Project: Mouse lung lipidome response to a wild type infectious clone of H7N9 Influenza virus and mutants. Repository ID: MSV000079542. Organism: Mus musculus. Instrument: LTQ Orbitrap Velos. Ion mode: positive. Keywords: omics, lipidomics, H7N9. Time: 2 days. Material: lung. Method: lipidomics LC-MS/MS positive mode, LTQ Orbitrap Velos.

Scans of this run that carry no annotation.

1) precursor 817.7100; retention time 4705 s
[184.0038 ... 100 | 799.7806 ... 34 | 184.9603 ... 17 | 800.7511 ... 6 | 799.0931 ... 5 | 186.0482 ... 5 | 759.5652 ... 5 | 758.0294 ... 4 | 757.1973 ... 3 | 781.7990 ... 3 | 632.6646 ... 2 | 687.5527 ... 2 | 771.9314 ... 1 | 740.9951 ... 1 | 741.7489 ... 1 | 676.7139 ... 1 | 755.6692 ... 1 | 775.6832 ... 1 | 677.5166 ... 1 | 782.7083 ... 1 | 763.8926 ... 1 | 689.6010 ... 1]

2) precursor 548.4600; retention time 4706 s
[100.1122 ... 100 | 101.1153 ... 10 | 306.1411 ... 5 | 305.1375 ... 4 | 146.0531 ... 3 | 157.9722 ... 3 | 227.2650 ... 2]

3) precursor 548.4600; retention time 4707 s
[530.4371 ... 100 | 531.4654 ... 53 | 449.3401 ... 34 | 448.3756 ... 22 | 488.4245 ... 17 | 490.4645 ... 17 | 305.2039 ... 14 | 475.3438 ... 13 | 503.3789 ... 12 | 513.0987 ... 11 | 418.3148 ... 11 | 436.2822 ... 9 | 306.1285 ... 8 | 489.4759 ... 8 | 529.5430 ... 8 | 539.8557 ... 7 | 532.3126 ... 7 | 404.1064 ... 7 | 417.2632 ... 6 | 473.1222 ... 6 | 505.3977 ... 6 | 432.4476 ... 6]

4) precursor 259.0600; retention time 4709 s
[241.1500 ... 100 | 217.1093 ... 47 | 242.1535 ... 36 | 199.1036 ... 21 | 201.1279 ... 17 | 175.1459 ... 16 | 185.1783 ... 12 | 240.1098 ... 12 | 214.1514 ... 10 | 146.8292 ... 10 | 59.0208 ... 9 | 157.2045 ... 9 | 145.1573 ... 9 | 215.1917 ... 9 | 189.2125 ... 8 | 200.0970 ... 8 | 184.2265 ... 8 | 198.2024 ... 7 | 161.1526 ... 7 | 227.2347 ... 7 | 151.1469 ... 7 | 231.2131 ... 7]

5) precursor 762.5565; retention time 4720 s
[184.0733 ... 100 | 100.1123 ... 85 | 551.3279 ... 13 | 607.3909 ... 10 | 495.2665 ... 7 | 185.0771 ... 4 | 663.4550 ... 3 | 124.9999 ... 2 | 186.0785 ... 1]

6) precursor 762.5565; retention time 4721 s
[663.4802 ... 100 | 183.9820 ... 23 | 607.4720 ... 8 | 744.6693 ... 5 | 745.5641 ... 3 | 702.5283 ... 2 | 577.5179 ... 2 | 283.0938 ... 2 | 704.4617 ... 2 | 505.1502 ... 1 | 743.7633 ... 1 | 185.1192 ... 1 | 726.8688 ... 1]

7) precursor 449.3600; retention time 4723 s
[291.1158 ... 100 | 290.1517 ... 89 | 431.3424 ... 84 | 141.0643 ... 80 | 142.0620 ... 67 | 289.0854 ... 46 | 309.2077 ... 34 | 308.1664 ... 27 | 99.0714 ... 19 | 389.3897 ... 17 | 143.0717 ... 14 | 432.3334 ... 14 | 100.0742 ... 12 | 307.2204 ... 10 | 391.3869 ... 10 | 433.1332 ... 8 | 413.3991 ... 7 | 123.1443 ... 5 | 407.2489 ... 5 | 392.3010 ... 5 | 150.0385 ... 5 | 361.2332 ... 4]

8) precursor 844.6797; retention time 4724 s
[184.0055 ... 100 | 826.7490 ... 20 | 827.8923 ... 5 | 659.7220 ... 5 | 185.0498 ... 4 | 785.8960 ... 3 | 573.5824 ... 2 | 745.6913 ... 2 | 703.6785 ... 2 | 798.8081 ... 2 | 809.7942 ... 2 | 800.8833 ... 1 | 829.0629 ... 1 | 580.6924 ... 1 | 808.7550 ... 1 | 784.8339 ... 1 | 786.8135 ... 1 | 296.1505 ... 1]

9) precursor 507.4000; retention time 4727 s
[462.3597 ... 100 | 489.4094 ... 80 | 461.3855 ... 17 | 471.3848 ... 13 | 490.4087 ... 12 | 449.3511 ... 12 | 447.4181 ... 10 | 448.2877 ... 10 | 488.5790 ... 7 | 377.2993 ... 5 | 450.0207 ... 5 | 498.8788 ... 5 | 419.4030 ... 4 | 463.5151 ... 3 | 465.3938 ... 3 | 225.0513 ... 3 | 460.7519 ... 2 | 443.4406 ... 2 | 253.0751 ... 2 | 409.4158 ... 2 | 155.0724 ... 2 | 381.2823 ... 2]

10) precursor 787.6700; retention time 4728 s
[183.9855 ... 100 | 769.6621 ... 52 | 770.6824 ... 9 | 751.8157 ... 6 | 729.4445 ... 4 | 727.5621 ... 4 | 657.4980 ... 4 | 184.9301 ... 4 | 711.6042 ... 2 | 728.4668 ... 2 | 393.3934 ... 2 | 411.3340 ... 2 | 392.3479 ... 2 | 295.2696 ... 2 | 743.8275 ... 2 | 625.5603 ... 1 | 646.6670 ... 1 | 601.7745 ... 1 | 742.9777 ... 1 | 545.7303 ... 1 | 725.9081 ... 1 | 573.4764 ... 1]

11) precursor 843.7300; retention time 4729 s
[183.9821 ... 100 | 825.8680 ... 47 | 783.6949 ... 5 | 825.2618 ... 4 | 785.6952 ... 4 | 797.9254 ... 3 | 758.6937 ... 3 | 786.8602 ... 2 | 749.6320 ... 2 | 702.7092 ... 2 | 502.7073 ... 2 | 781.9381 ... 2 | 784.5632 ... 2 | 807.7107 ... 2 | 658.6362 ... 2 | 799.7952 ... 2 | 826.8646 ... 1 | 255.1334 ... 1 | 185.0631 ... 1 | 613.4989 ... 1 | 801.0879 ... 1 | 731.6650 ... 1]

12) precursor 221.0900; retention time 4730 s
[221.0879 ... 100 | 118.9837 ... 32 | 161.0306 ... 29 | 179.0412 ... 8 | 104.9681 ... 3 | 116.9681 ... 2 | 132.9994 ... 2 | 102.9525 ... 1 | 136.9944 ... 1 | 90.9525 ... 1]

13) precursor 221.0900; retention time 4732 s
[203.1103 ... 100 | 161.0401 ... 35 | 179.1088 ... 30 | 175.1430 ... 20 | 163.0455 ... 14 | 151.0112 ... 11 | 123.0848 ... 10 | 193.1668 ... 8 | 204.1673 ... 8 | 135.1740 ... 7 | 139.0497 ... 7 | 147.0888 ... 6 | 177.2305 ... 5 | 105.1173 ... 5 | 138.1221 ... 4 | 163.9994 ... 4 | 165.1463 ... 4 | 185.1650 ... 4 | 124.9808 ... 3 | 180.0081 ... 3 | 121.1121 ... 3 | 95.0730 ... 3]

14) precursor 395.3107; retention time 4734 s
[377.2636 ... 100 | 359.3068 ... 24 | 335.1998 ... 21 | 378.2718 ... 17 | 151.1181 ... 13 | 109.0867 ... 12 | 349.2858 ... 10 | 337.3401 ... 9 | 123.0969 ... 8 | 193.1416 ... 8 | 293.3293 ... 7 | 125.0571 ... 7 | 333.2777 ... 6 | 165.1570 ... 5 | 279.2328 ... 5 | 233.2271 ... 5 | 321.2948 ... 5 | 307.2524 ... 5 | 363.4078 ... 5 | 360.1730 ... 5 | 283.2337 ... 5 | 153.0475 ... 5]

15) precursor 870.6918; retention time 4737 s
[183.9964 ... 100 | 852.8895 ... 32 | 853.8193 ... 17 | 811.1278 ... 6 | 573.6376 ... 6 | 575.5763 ... 6 | 835.8372 ... 5 | 852.1089 ... 5 | 785.6792 ... 5 | 812.2858 ... 4 | 810.3949 ... 4 | 685.7152 ... 4 | 606.5007 ... 4 | 502.5334 ... 4 | 825.2916 ... 3 | 813.4128 ... 3 | 849.2988 ... 3 | 571.4706 ... 3 | 627.4727 ... 3 | 794.7052 ... 3 | 834.9016 ... 3 | 782.0521 ... 3]

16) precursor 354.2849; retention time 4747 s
[103.0592 ... 100 | 175.0827 ... 71 | 337.2568 ... 30 | 175.8152 ... 1 | 335.3035 ... 1]

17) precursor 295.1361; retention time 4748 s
[237.0984 ... 100 | 277.1847 ... 65 | 235.1860 ... 10 | 259.2206 ... 9 | 253.2358 ... 7 | 249.2738 ... 7 | 267.2501 ... 6 | 278.3018 ... 6 | 123.1511 ... 6 | 179.1648 ... 6 | 237.9922 ... 6 | 207.1220 ... 5 | 149.1722 ... 4 | 137.1031 ... 4 | 177.1986 ... 4 | 263.2653 ... 3 | 159.1897 ... 3 | 221.1785 ... 3 | 195.2385 ... 3 | 167.1196 ... 2 | 193.2194 ... 2 | 169.1536 ... 2]

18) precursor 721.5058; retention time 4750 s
[184.0730 ... 100 | 185.0770 ... 14 | 100.1122 ... 6 | 108.9859 ... 3 | 581.5671 ... 3 | 642.6573 ... 3 | 512.5856 ... 3 | 710.0015 ... 3 | 511.3581 ... 3 | 285.1645 ... 3 | 186.0585 ... 3 | 187.9925 ... 3 | 153.0903 ... 3]

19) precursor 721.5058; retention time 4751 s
[703.6528 ... 100 | 661.5760 ... 75 | 184.0327 ... 62 | 704.7581 ... 33 | 702.9124 ... 28 | 663.6454 ... 25 | 185.0741 ... 20 | 591.5134 ... 19 | 589.4921 ... 17 | 647.4104 ... 17 | 575.4160 ... 17 | 517.3469 ... 13 | 491.4897 ... 12 | 676.8383 ... 12 | 675.5098 ... 12 | 623.5376 ... 11 | 617.4323 ... 11 | 665.5231 ... 11 | 597.5745 ... 11 | 475.3456 ... 11 | 685.6422 ... 11 | 407.4207 ... 10]

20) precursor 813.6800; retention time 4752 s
[183.9567 ... 100 | 795.7998 ... 28 | 628.6256 ... 7 | 795.0874 ... 4 | 753.6060 ... 3 | 796.6233 ... 2 | 754.6520 ... 2 | 618.9774 ... 2 | 755.6078 ... 1 | 673.5099 ... 1 | 725.9623 ... 1 | 736.8575 ... 1]

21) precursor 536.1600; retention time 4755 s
[299.0620 ... 100 | 281.0513 ... 85 | 149.0450 ... 62 | 417.8574 ... 35 | 415.0371 ... 33 | 344.9765 ... 32 | 476.8708 ... 17 | 359.0284 ... 14 | 167.0554 ... 14 | 221.0843 ... 14 | 341.0178 ... 11 | 223.0636 ... 11 | 358.8438 ... 10 | 326.9656 ... 9 | 320.9198 ... 9 | 100.1122 ... 8 | 302.9089 ... 7 | 225.0424 ... 6 | 239.0950 ... 5 | 147.0656 ... 5 | 322.9146 ... 5 | 392.8505 ... 4]

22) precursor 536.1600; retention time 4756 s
[519.0892 ... 100 | 503.0971 ... 35 | 281.0331 ... 20 | 517.4562 ... 3 | 475.7273 ... 2 | 520.0261 ... 2 | 417.8534 ... 2 | 477.7460 ... 1]

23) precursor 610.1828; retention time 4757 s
[355.0697 ... 100 | 285.0096 ... 36 | 221.0840 ... 30 | 299.0616 ... 21 | 149.0448 ... 20 | 281.0511 ... 16 | 400.9848 ... 15 | 239.0946 ... 14 | 415.0366 ... 10 | 283.2631 ... 8 | 418.9958 ... 7 | 266.9991 ... 5 | 344.9760 ... 5 | 100.1123 ... 4 | 167.0555 ... 4 | 225.0428 ... 3 | 373.0795 ... 2 | 147.0652 ... 2 | 339.0375 ... 2 | 268.9784 ... 2 | 311.2950 ... 2 | 359.0283 ... 2]

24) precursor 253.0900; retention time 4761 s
[168.9839 ... 100 | 108.9265 ... 44 | 211.0306 ... 19 | 132.9629 ... 15 | 126.9371 ... 11 | 195.0357 ... 8 | 116.9679 ... 6 | 100.1122 ... 5 | 150.9733 ... 4 | 235.1672 ... 4 | 195.1006 ... 3 | 109.1012 ... 3 | 149.1322 ... 2 | 95.0857 ... 2 | 211.1528 ... 2 | 217.1584 ... 2 | 123.0804 ... 2 | 193.0033 ... 2 | 235.1457 ... 2 | 193.1584 ... 2 | 177.1274 ... 2 | 217.1946 ... 1]

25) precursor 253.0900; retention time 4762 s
[210.9953 ... 100 | 235.0958 ... 56 | 194.9839 ... 21 | 193.0897 ... 15 | 207.1676 ... 10 | 168.9290 ... 9 | 217.1763 ... 9 | 197.0613 ... 5 | 236.1858 ... 4 | 210.1773 ... 3 | 151.1346 ... 3 | 179.1465 ... 3 | 141.0964 ... 3 | 177.1507 ... 2 | 123.0748 ... 2 | 209.2084 ... 2 | 225.1323 ... 2 | 181.1656 ... 2 | 121.0576 ... 2 | 113.1379 ... 2 | 171.1069 ... 2 | 194.0415 ... 2]

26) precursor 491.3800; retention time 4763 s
[473.4209 ... 100 | 435.1797 ... 21 | 431.3171 ... 20 | 474.3761 ... 18 | 433.3655 ... 16 | 403.3157 ... 14 | 446.4026 ... 12 | 483.1324 ... 11 | 392.3329 ... 10 | 455.4558 ... 10 | 417.2973 ... 8 | 391.3548 ... 8 | 449.3421 ... 7 | 450.1603 ... 7 | 445.3041 ... 7 | 429.4907 ... 7 | 333.2039 ... 5 | 472.4349 ... 5 | 432.2411 ... 5 | 329.2997 ... 5 | 415.3745 ... 4 | 436.2901 ... 4]

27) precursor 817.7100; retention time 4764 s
[184.0133 ... 100 | 799.6647 ... 32 | 185.0192 ... 17 | 186.0478 ... 5 | 757.7628 ... 5 | 800.7549 ... 3 | 632.6677 ... 2 | 781.5400 ... 2 | 758.5862 ... 2 | 759.6113 ... 1 | 535.3420 ... 1 | 677.6931 ... 1]

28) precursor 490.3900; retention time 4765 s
[391.3488 ... 100 | 472.3420 ... 98 | 473.2808 ... 65 | 445.2361 ... 58 | 430.3087 ... 29 | 432.3144 ... 20 | 455.3333 ... 19 | 454.2897 ... 14 | 433.3690 ... 14 | 400.9700 ... 11 | 481.3878 ... 11 | 427.3271 ... 9 | 402.2551 ... 9 | 431.2894 ... 9 | 482.0401 ... 9 | 416.3458 ... 9 | 429.2516 ... 8 | 373.1836 ... 8 | 358.1942 ... 8 | 471.4927 ... 6 | 435.2983 ... 6 | 100.1122 ... 6]

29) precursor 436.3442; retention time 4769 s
[391.2251 ... 100 | 100.0760 ... 48 | 418.2870 ... 23 | 419.2256 ... 10 | 324.8618 ... 6 | 376.2493 ... 5 | 417.5112 ... 4 | 323.9564 ... 4 | 322.9260 ... 3 | 378.2342 ... 3 | 401.1786 ... 3 | 122.9432 ... 2 | 379.2234 ... 2 | 400.2554 ... 2 | 337.2575 ... 2 | 392.3267 ... 2 | 394.3014 ... 2 | 99.1030 ... 2 | 381.2668 ... 2 | 380.1020 ... 2 | 377.1833 ... 1 | 165.1728 ... 1]

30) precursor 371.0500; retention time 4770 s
[328.9821 ... 100 | 355.0497 ... 73 | 259.1266 ... 70 | 353.1889 ... 39 | 241.0691 ... 25 | 128.9679 ... 22 | 194.9794 ... 22 | 146.9754 ... 20 | 352.3351 ... 18 | 311.1609 ... 13 | 268.2578 ... 11 | 295.0128 ... 8 | 354.3664 ... 7 | 252.9476 ... 5 | 313.1814 ... 5 | 325.2774 ... 5 | 269.0229 ... 4 | 111.0231 ... 3 | 283.2503 ... 3 | 106.1098 ... 3 | 181.1496 ... 3 | 326.2929 ... 3]

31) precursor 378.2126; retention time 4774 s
[360.2186 ... 100 | 361.1947 ... 64 | 318.1647 ... 28 | 100.1205 ... 21 | 359.2668 ... 19 | 97.0844 ... 15 | 343.2364 ... 14 | 319.1196 ... 14 | 342.2569 ... 12 | 333.2122 ... 10 | 315.2799 ... 10 | 113.0734 ... 10 | 336.2518 ... 9 | 123.1353 ... 9 | 115.0387 ... 8 | 320.1232 ... 7 | 231.0723 ... 7 | 195.1571 ... 7 | 248.1141 ... 7 | 290.1823 ... 7 | 251.1096 ... 7 | 111.0608 ... 7]

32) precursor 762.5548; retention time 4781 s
[184.0731 ... 100 | 100.1121 ... 62 | 551.3273 ... 10 | 607.3901 ... 8 | 495.2650 ... 5 | 185.0768 ... 3 | 124.9996 ... 3 | 663.4531 ... 2 | 186.0773 ... 1]

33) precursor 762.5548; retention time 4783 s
[663.4731 ... 100 | 184.0161 ... 32 | 607.4871 ... 8 | 744.7146 ... 5 | 745.5941 ... 3 | 743.8004 ... 2 | 664.3280 ... 2 | 184.9907 ... 2 | 577.6982 ... 2 | 621.5598 ... 2 | 726.8442 ... 2 | 719.6193 ... 2 | 505.1594 ... 1 | 507.2272 ... 1]

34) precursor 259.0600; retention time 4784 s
[241.1853 ... 100 | 217.0880 ... 52 | 199.2311 ... 36 | 242.2244 ... 34 | 213.0886 ... 17 | 185.0913 ... 16 | 231.2331 ... 15 | 203.2137 ... 12 | 201.2385 ... 10 | 173.0652 ... 9 | 101.1374 ... 8 | 181.1357 ... 8 | 177.1521 ... 7 | 124.1458 ... 6 | 152.1554 ... 6 | 175.1497 ... 6 | 179.2044 ... 6 | 115.0913 ... 5 | 169.1861 ... 5 | 109.0548 ... 5 | 202.1630 ... 5 | 129.0760 ... 5]

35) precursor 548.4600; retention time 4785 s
[530.4186 ... 100 | 531.2938 ... 49 | 449.4237 ... 44 | 418.2714 ... 23 | 488.4034 ... 23 | 491.2837 ... 18 | 490.3349 ... 17 | 503.5503 ... 17 | 448.4493 ... 16 | 475.5279 ... 14 | 305.1003 ... 13 | 306.0877 ... 13 | 489.3255 ... 11 | 529.7152 ... 10 | 473.3915 ... 9 | 512.4178 ... 9 | 502.5709 ... 9 | 417.0697 ... 9 | 430.2909 ... 8 | 479.3505 ... 7 | 513.3362 ... 7 | 386.3184 ... 7]

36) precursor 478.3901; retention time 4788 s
[433.3255 ... 100 | 460.3943 ... 21 | 461.3802 ... 10 | 420.3579 ... 4 | 418.2527 ... 4 | 379.3380 ... 3 | 419.2001 ... 2 | 443.3182 ... 2 | 404.3734 ... 2 | 123.1089 ... 2 | 275.2614 ... 2 | 442.4431 ... 2 | 434.1455 ... 1 | 422.3757 ... 1 | 435.7682 ... 1 | 415.3451 ... 1 | 293.2545 ... 1 | 151.1796 ... 1 | 403.4132 ... 1]

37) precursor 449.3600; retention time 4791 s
[290.1765 ... 100 | 291.1155 ... 83 | 141.0377 ... 75 | 431.3469 ... 72 | 142.0436 ... 62 | 289.0716 ... 38 | 308.1527 ... 27 | 309.1843 ... 26 | 99.0801 ... 20 | 389.2943 ... 19 | 143.0654 ... 18 | 391.3589 ... 12 | 433.0838 ... 11 | 307.1490 ... 10 | 413.3648 ... 10 | 432.3532 ... 8 | 407.2327 ... 7 | 361.3898 ... 7 | 404.2810 ... 5 | 430.3834 ... 4 | 440.3624 ... 4 | 405.2625 ... 4]

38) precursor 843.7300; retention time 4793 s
[183.9898 ... 100 | 825.8060 ... 62 | 783.6577 ... 10 | 785.7640 ... 5 | 807.8936 ... 5 | 826.7207 ... 4 | 781.5074 ... 3 | 758.6501 ... 3 | 713.5638 ... 2 | 799.8304 ... 2 | 755.7964 ... 2 | 784.7004 ... 2 | 739.7064 ... 2 | 681.6077 ... 2 | 184.9589 ... 2 | 725.6478 ... 2 | 769.5232 ... 2 | 766.6660 ... 2 | 559.4805 ... 2 | 711.5306 ... 2 | 621.5024 ... 2 | 809.7443 ... 1]

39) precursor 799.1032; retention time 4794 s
[739.7098 ... 100 | 781.7742 ... 53 | 780.7690 ... 47 | 184.0224 ... 33 | 740.7311 ... 28 | 755.6470 ... 15 | 657.6937 ... 13 | 756.6320 ... 12 | 741.6506 ... 12 | 738.5037 ... 8 | 763.7953 ... 8 | 553.3687 ... 7 | 525.3875 ... 7 | 429.1306 ... 7 | 616.8073 ... 7 | 194.9557 ... 6 | 782.6327 ... 6 | 538.2812 ... 6 | 658.7245 ... 5 | 676.4836 ... 5 | 762.8896 ... 5 | 672.3505 ... 5]

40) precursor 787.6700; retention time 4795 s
[184.0121 ... 100 | 769.6681 ... 36 | 770.5989 ... 5 | 727.5411 ... 5 | 729.6603 ... 3 | 751.8165 ... 3 | 184.9864 ... 3 | 685.6731 ... 2 | 699.8352 ... 2 | 743.6978 ... 2 | 605.9048 ... 2 | 771.7354 ... 2 | 711.5691 ... 2 | 629.5988 ... 1 | 392.3146 ... 1 | 491.4246 ... 1 | 687.7178 ... 1 | 393.2722 ... 1 | 403.4468 ... 1 | 396.3817 ... 1 | 713.3834 ... 1 | 655.4712 ... 1]

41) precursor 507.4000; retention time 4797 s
[462.3666 ... 100 | 489.4547 ... 73 | 449.7975 ... 21 | 461.4747 ... 20 | 490.4294 ... 14 | 447.3945 ... 13 | 448.4249 ... 10 | 471.5292 ... 7 | 463.3678 ... 5 | 419.3920 ... 5 | 393.2419 ... 4 | 433.3242 ... 4 | 460.4611 ... 3 | 405.4563 ... 3 | 193.1187 ... 3 | 225.0852 ... 3 | 407.3646 ... 3 | 445.3803 ... 3 | 403.3167 ... 3 | 291.2630 ... 2 | 477.4276 ... 2 | 271.1275 ... 2]

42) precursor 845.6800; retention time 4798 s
[183.9871 ... 100 | 827.8370 ... 44 | 185.0441 ... 20 | 785.6014 ... 10 | 828.8818 ... 9 | 771.7449 ... 6 | 786.8986 ... 6 | 801.6573 ... 6 | 715.4888 ... 5 | 704.7823 ... 4 | 713.7274 ... 4 | 769.5468 ... 4 | 757.6812 ... 4 | 836.8550 ... 4 | 787.7834 ... 4 | 589.5709 ... 3 | 642.5114 ... 3 | 457.4619 ... 3 | 813.6505 ... 3 | 810.7556 ... 3 | 714.5785 ... 3 | 186.1070 ... 2]

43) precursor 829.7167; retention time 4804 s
[184.0318 ... 100 | 811.8560 ... 51 | 812.7267 ... 13 | 688.5605 ... 12 | 770.6119 ... 11 | 769.5748 ... 9 | 771.7393 ... 8 | 811.2483 ... 8 | 793.8438 ... 3 | 813.6544 ... 3 | 583.4301 ... 3 | 715.7173 ... 3 | 573.5704 ... 3 | 739.9287 ... 2 | 785.8448 ... 2 | 735.3876 ... 2 | 741.8927 ... 2 | 755.5668 ... 2 | 451.3770 ... 2 | 772.7609 ... 2 | 784.7158 ... 2 | 711.7552 ... 2]

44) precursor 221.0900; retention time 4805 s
[118.9836 ... 100 | 221.0871 ... 67 | 161.0304 ... 47 | 179.0410 ... 19 | 104.9680 ... 13 | 116.9680 ... 9 | 102.9524 ... 6 | 132.9993 ... 5 | 90.9523 ... 3 | 136.9941 ... 2 | 160.9262 ... 2 | 177.0477 ... 1]

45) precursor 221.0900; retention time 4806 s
[203.1379 ... 100 | 161.0110 ... 32 | 204.0981 ... 18 | 163.1846 ... 18 | 175.1854 ... 17 | 179.0633 ... 15 | 193.2014 ... 13 | 123.0653 ... 11 | 165.1711 ... 10 | 137.0691 ... 8 | 179.9837 ... 4 | 151.1105 ... 4 | 113.1236 ... 3 | 147.0455 ... 3 | 185.1592 ... 3 | 158.9352 ... 3 | 176.1953 ... 3 | 186.1823 ... 2 | 85.1180 ... 2 | 135.1219 ... 2 | 173.0479 ... 2 | 145.1003 ... 2]

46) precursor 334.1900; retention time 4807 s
[317.1391 ... 100 | 316.2204 ... 89 | 101.0883 ... 52 | 113.0406 ... 42 | 171.0932 ... 41 | 109.0518 ... 38 | 97.1334 ... 31 | 169.1412 ... 30 | 99.0601 ... 29 | 149.0449 ... 24 | 123.0879 ... 21 | 115.0557 ... 21 | 274.1328 ... 21 | 111.0305 ... 18 | 299.0576 ... 15 | 167.1303 ... 14 | 204.2127 ... 13 | 155.1357 ... 13 | 271.2859 ... 13 | 187.1103 ... 12 | 275.1805 ... 12 | 289.2144 ... 10]

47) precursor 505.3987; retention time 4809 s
[487.3993 ... 100 | 447.2328 ... 19 | 488.4750 ... 19 | 445.3019 ... 18 | 459.3945 ... 12 | 497.0250 ... 12 | 342.9457 ... 11 | 463.4171 ... 10 | 486.3850 ... 10 | 281.0883 ... 10 | 460.3628 ... 9 | 307.2243 ... 9 | 403.4230 ... 8 | 417.2488 ... 7 | 441.3837 ... 7 | 407.1772 ... 6 | 431.2104 ... 6 | 253.2705 ... 5 | 469.3430 ... 5 | 429.4377 ... 5 | 209.2362 ... 5 | 249.1163 ... 5]

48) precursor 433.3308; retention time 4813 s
[275.0842 ... 100 | 289.0480 ... 95 | 141.0885 ... 66 | 320.8793 ... 59 | 127.0616 ... 57 | 322.9090 ... 47 | 85.1120 ... 31 | 293.1287 ... 31 | 307.1622 ... 26 | 415.3326 ... 24 | 148.9798 ... 16 | 99.0809 ... 15 | 210.9321 ... 6 | 318.9751 ... 6 | 416.2982 ... 6 | 375.2106 ... 5 | 321.8955 ... 4 | 373.2285 ... 4 | 208.8760 ... 4 | 345.1615 ... 3 | 397.4518 ... 3 | 387.3043 ... 3]

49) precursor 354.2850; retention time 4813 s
[103.0459 ... 100 | 175.0753 ... 72 | 337.2550 ... 31 | 335.3326 ... 1]

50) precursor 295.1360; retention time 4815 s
[237.0350 ... 100 | 277.1458 ... 84 | 259.1641 ... 11 | 235.1120 ... 11 | 249.2329 ... 8 | 123.0660 ... 7 | 278.1125 ... 7 | 149.1732 ... 5 | 207.0666 ... 5 | 193.1369 ... 4 | 221.1093 ... 4 | 137.1270 ... 4 | 263.1362 ... 4 | 267.2548 ... 4 | 253.2618 ... 4 | 238.1139 ... 3 | 169.1018 ... 3 | 181.1124 ... 3 | 241.2852 ... 3 | 135.0858 ... 3 | 179.0888 ... 3 | 151.1202 ... 3]

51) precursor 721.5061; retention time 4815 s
[184.0730 ... 100 | 185.0766 ... 11 | 100.1120 ... 4 | 143.0060 ... 4 | 588.3528 ... 3 | 471.7783 ... 3 | 243.1422 ... 3 | 300.8870 ... 3 | 603.5972 ... 3 | 119.9077 ... 3 | 423.2425 ... 3 | 186.0845 ... 3 | 128.1499 ... 3 | 171.8714 ... 3 | 354.8373 ... 3 | 427.3423 ... 3 | 474.5558 ... 3 | 504.6612 ... 3 | 489.7157 ... 3 | 223.0424 ... 3]

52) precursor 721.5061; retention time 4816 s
[703.3745 ... 100 | 661.4572 ... 79 | 184.1154 ... 39 | 704.7936 ... 28 | 663.4340 ... 21 | 563.5758 ... 17 | 597.5852 ... 15 | 704.1306 ... 15 | 485.3894 ... 14 | 676.3690 ... 14 | 647.4996 ... 14 | 533.4821 ... 13 | 633.3798 ... 12 | 601.8291 ... 12 | 623.5601 ... 11 | 685.6205 ... 11 | 664.5430 ... 11 | 531.4651 ... 10 | 645.6721 ... 10 | 659.6309 ... 10 | 475.4936 ... 10 | 591.5178 ... 10]

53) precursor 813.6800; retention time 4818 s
[184.0301 ... 100 | 795.7271 ... 32 | 628.5930 ... 8 | 754.7013 ... 3 | 755.7114 ... 3 | 753.6815 ... 2 | 777.8928 ... 2 | 673.6127 ... 2 | 778.8687 ... 1 | 619.1134 ... 1 | 771.7357 ... 1 | 796.9338 ... 1 | 728.6167 ... 1]

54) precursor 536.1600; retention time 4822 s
[299.0619 ... 100 | 281.0512 ... 79 | 415.0367 ... 61 | 149.0449 ... 45 | 476.8705 ... 34 | 417.8570 ... 16 | 359.0286 ... 16 | 344.9761 ... 13 | 221.0842 ... 13 | 223.0635 ... 11 | 341.0178 ... 10 | 503.1071 ... 9 | 167.0554 ... 9 | 239.0950 ... 6 | 100.1122 ... 6 | 320.9194 ... 5 | 326.9655 ... 5 | 451.8617 ... 4 | 433.8515 ... 3 | 147.0657 ... 3 | 358.8434 ... 3 | 434.8609 ... 3]

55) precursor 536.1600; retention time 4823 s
[519.0607 ... 100 | 503.1092 ... 37 | 281.0138 ... 26 | 517.6540 ... 6 | 476.5357 ... 5 | 519.6863 ... 3 | 475.6813 ... 2 | 477.7047 ... 2 | 417.8539 ... 2 | 504.2003 ... 1 | 478.3841 ... 1 | 527.2916 ... 1]

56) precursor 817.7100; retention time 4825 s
[183.9749 ... 100 | 799.6960 ... 40 | 184.9654 ... 18 | 757.6630 ... 8 | 800.7244 ... 7 | 185.9625 ... 6 | 759.5908 ... 4 | 758.6252 ... 4 | 677.6797 ... 3 | 676.6368 ... 2 | 773.0287 ... 2 | 741.5378 ... 2 | 687.5544 ... 2 | 756.7494 ... 1 | 781.8185 ... 1 | 718.6261 ... 1 | 624.0975 ... 1 | 643.5216 ... 1 | 469.2251 ... 1 | 632.7393 ... 1 | 740.7849 ... 1 | 561.3226 ... 1]

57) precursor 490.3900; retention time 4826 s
[472.3454 ... 100 | 391.2964 ... 91 | 490.3966 ... 77 | 473.2866 ... 65 | 445.2966 ... 48 | 432.3581 ... 25 | 455.2291 ... 23 | 430.5142 ... 18 | 446.4225 ... 16 | 433.4698 ... 12 | 402.1219 ... 12 | 431.3003 ... 11 | 427.3402 ... 9 | 429.8244 ... 8 | 471.4040 ... 8 | 454.1964 ... 7 | 137.0827 ... 7 | 308.2555 ... 7 | 360.2930 ... 7 | 363.3883 ... 6 | 413.4063 ... 6 | 177.1018 ... 6]

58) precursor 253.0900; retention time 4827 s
[168.9839 ... 100 | 108.9266 ... 44 | 211.0307 ... 21 | 132.9628 ... 15 | 126.9371 ... 12 | 195.0359 ... 7 | 100.1120 ... 5 | 150.9734 ... 5 | 235.1671 ... 4 | 116.9679 ... 4 | 217.1586 ... 3 | 123.0805 ... 3 | 211.1532 ... 2 | 109.1012 ... 2 | 123.1168 ... 2 | 179.0678 ... 2 | 195.0999 ... 2 | 149.1326 ... 2 | 95.0855 ... 2 | 193.0208 ... 2 | 125.0965 ... 2 | 197.1175 ... 2]

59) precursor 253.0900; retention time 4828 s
[211.0101 ... 100 | 235.2018 ... 51 | 195.0915 ... 22 | 193.0681 ... 19 | 217.1771 ... 13 | 169.0659 ... 7 | 207.1980 ... 5 | 236.1436 ... 4 | 177.2208 ... 4 | 137.1611 ... 4 | 179.1650 ... 3 | 123.1249 ... 3 | 111.1418 ... 2 | 175.1047 ... 2 | 212.0249 ... 2 | 197.1855 ... 2 | 225.2219 ... 2 | 199.0159 ... 2 | 234.2366 ... 2 | 189.1418 ... 1 | 139.1180 ... 1 | 153.1587 ... 1]

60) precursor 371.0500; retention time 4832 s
[328.9632 ... 100 | 259.1217 ... 99 | 355.0461 ... 85 | 353.2053 ... 47 | 128.9239 ... 32 | 194.9672 ... 28 | 241.2072 ... 26 | 146.9748 ... 23 | 311.0703 ... 17 | 295.0199 ... 12 | 268.2953 ... 12 | 352.2905 ... 12 | 354.3429 ... 8 | 310.3479 ... 5 | 269.0629 ... 4 | 106.1062 ... 4 | 297.1721 ... 4 | 239.1718 ... 4 | 309.2470 ... 4 | 327.1880 ... 4 | 223.1566 ... 4 | 283.1915 ... 3]
